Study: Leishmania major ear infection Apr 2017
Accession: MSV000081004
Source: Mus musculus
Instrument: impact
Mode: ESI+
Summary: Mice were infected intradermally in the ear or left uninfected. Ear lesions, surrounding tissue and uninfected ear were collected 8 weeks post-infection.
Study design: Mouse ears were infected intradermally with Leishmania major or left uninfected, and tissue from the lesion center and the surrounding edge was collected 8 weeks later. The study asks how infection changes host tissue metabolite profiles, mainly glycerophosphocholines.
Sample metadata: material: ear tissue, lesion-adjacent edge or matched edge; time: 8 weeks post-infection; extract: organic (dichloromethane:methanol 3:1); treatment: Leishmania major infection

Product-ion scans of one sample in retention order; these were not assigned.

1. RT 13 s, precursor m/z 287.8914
      mass  INTENSITY
---------------------
  216.9485         98
  237.8794        140
  237.9293         77
  244.9396         86
  246.9026        112
  252.9646        113
  263.9082        999
  264.9147        163
  281.9192        200
  282.9184         86

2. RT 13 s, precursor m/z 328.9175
      mass  INTENSITY
---------------------
  208.8855         75
  226.8935         75
  228.8917         77
  245.8951        118
  262.9258         75
  263.9097        999
  264.9101        211
  269.9121         75
  275.9099         83
  281.9210        211

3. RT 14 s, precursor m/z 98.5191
      mass  INTENSITY
---------------------
   87.0112        891
   88.0156        164
   90.9538        415
   94.9933         97
   95.0202         78
   96.0162        999
   97.0136        175

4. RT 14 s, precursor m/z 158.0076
      mass  INTENSITY
---------------------
   79.0044        212
   97.0138        624
  104.0027        330
  107.0028        165
  108.9641        145
  124.9795        201
  125.0075        219
  133.9843        495
  140.1501        217
  142.9893        999

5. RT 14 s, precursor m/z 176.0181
      mass  INTENSITY
---------------------
   84.9662        202
   97.0176        188
  106.9961        185
  116.0772        999
  125.0067        289
  130.1044        955
  156.9676        488
  158.0976        434
  158.9772        313
  173.0009        232

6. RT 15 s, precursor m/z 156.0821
      mass  INTENSITY
---------------------
   82.0620        193
   83.0680        566
   84.0863        108
   93.0515        161
   95.0693        103
  105.0072         64
  110.0779        999
  111.0809         85
  140.1478        221
  156.0803        236

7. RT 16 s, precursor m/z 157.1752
      mass  INTENSITY
---------------------
   81.0529         83
   82.0598        222
   83.0675        359
   84.0876         81
   93.0506        130
   95.0653         92
  110.0772        999
  111.0813        128
  140.1495        154
  157.1726        288

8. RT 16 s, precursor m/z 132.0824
      mass  INTENSITY
---------------------
   74.9827         41
   86.0737         75
   86.1056        110
   87.0624         77
   87.0883         82
   90.0615        999
  102.1000         68
  114.0752         76
  115.0571         53
  132.0823        932

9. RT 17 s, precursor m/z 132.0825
      mass  INTENSITY
---------------------
   84.9691         41
   85.0510         43
   86.1040        601
   87.0614        164
   87.1063         35
   90.0616        999
  102.0987         90
  114.0731         57
  115.0551         42
  132.0835        951

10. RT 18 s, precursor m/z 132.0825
      mass  INTENSITY
---------------------
   84.0492         31
   85.0567         43
   86.1037        999
   87.0630        127
   87.0852         54
   87.1095         31
   90.0621        756
  102.1008         30
  114.0705         69
  132.0832        644

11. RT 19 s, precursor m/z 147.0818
      mass  INTENSITY
---------------------
   84.0518        999
   84.0883        467
   85.0348         24
  102.0615         61
  130.0563        203
  130.0931         68

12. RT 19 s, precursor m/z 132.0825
      mass  INTENSITY
---------------------
   84.9672         41
   85.0539         74
   86.0733         38
   86.1033        999
   87.0005         50
   87.0625         76
   87.0865         47
   87.1072         28
   90.0624        726
  132.0825        533
